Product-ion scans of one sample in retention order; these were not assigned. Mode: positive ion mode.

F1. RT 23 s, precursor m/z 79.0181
<Mz>56.9653 71.0294 67.5103 59.5216 76.5154 72.0282 71.5299 77.0086 68.5268 58.9983 60.5204</Mz>
<int>100 50 23 19 14 12 9 7 7 5 5</int>

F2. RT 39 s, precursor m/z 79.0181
<Mz>56.9653 67.5103 71.0294 76.5154 59.5216</Mz>
<int>100 23 18 15 5</int>

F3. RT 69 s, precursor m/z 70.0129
<Mz>56.9653 67.5102 59.5215</Mz>
<int>100 20 7</int>

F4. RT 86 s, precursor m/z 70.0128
<Mz>56.9652 67.5102 59.5215</Mz>
<int>100 21 5</int>

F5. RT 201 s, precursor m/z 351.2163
<Mz>95.0855 109.1013 81.0700 123.1185 107.0856 86.0974 121.1014 109.0649 93.0699 119.0857 105.0712 95.0492 84.0809 147.1169 133.1015 69.0702 315.2006 145.1014 333.2118 137.0963 135.1170 157.1015 159.1172 123.0809 317.2166 149.0966 121.0652 70.0654 135.0808 335.2307 67.0546 269.1938 85.0649 287.2001 83.0857 195.0655</Mz>
<int>100 85 77 73 72 69 68 65 62 59 57 54 53 52 51 50 50 48 48 45 44 43 43 38 37 35 35 34 33 33 31 31 30 30 29 28</int>

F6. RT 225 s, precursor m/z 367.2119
<Mz>95.0856 69.0702 109.1013 81.0700 107.0856 116.0708 277.2163 257.1896 121.1013 93.0700 225.1603 119.0857 67.0545 135.1171 157.1006 137.0964 133.1014 349.2002 161.1326 145.1015 135.0806 139.1121 331.1895 125.0964 167.1090 85.0650 159.1169 86.0964 147.1170 171.1193 303.1948 123.1170 83.0856 105.0711 350.2379 70.0655</Mz>
<int>100 96 95 87 79 77 75 70 69 67 61 59 55 53 51 51 49 45 44 43 42 41 41 40 40 40 40 39 39 38 37 37 36 36 36 34</int>

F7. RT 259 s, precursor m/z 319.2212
<Mz>319.2165 81.0700 109.1013 95.0855 123.1170 107.0857 121.1013 80.0496 109.0649 147.1171 95.0492 149.0961 93.0698 273.2256 165.0547 301.2208 133.1016 165.0932 135.1170 69.0702 275.1607 137.0981 119.0858 159.1191 205.0891 105.0711 177.0572 193.1225 83.0857 303.1592 167.0703 149.1326 173.1328 295.6742 67.0546 151.1138</Mz>
<int>100 13 12 12 11 9 9 9 9 9 9 8 7 7 7 6 6 6 6 6 6 5 5 5 5 5 5 5 5 5 5 4 4 4 4 4</int>

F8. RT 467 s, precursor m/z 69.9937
<Mz>56.9653 57.9353 59.9306 55.9349 67.5102 54.0343</Mz>
<int>100 87 38 22 16 12</int>

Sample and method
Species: Mus musculus
Mass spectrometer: Q-Exactive
Preparation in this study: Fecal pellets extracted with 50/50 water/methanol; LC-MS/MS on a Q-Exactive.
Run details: genotype: LDLR knockout; extract: 50/50 water/methanol; material: feces; medium: high-fat diet
Dataset: Mouse Fecal Metabolites
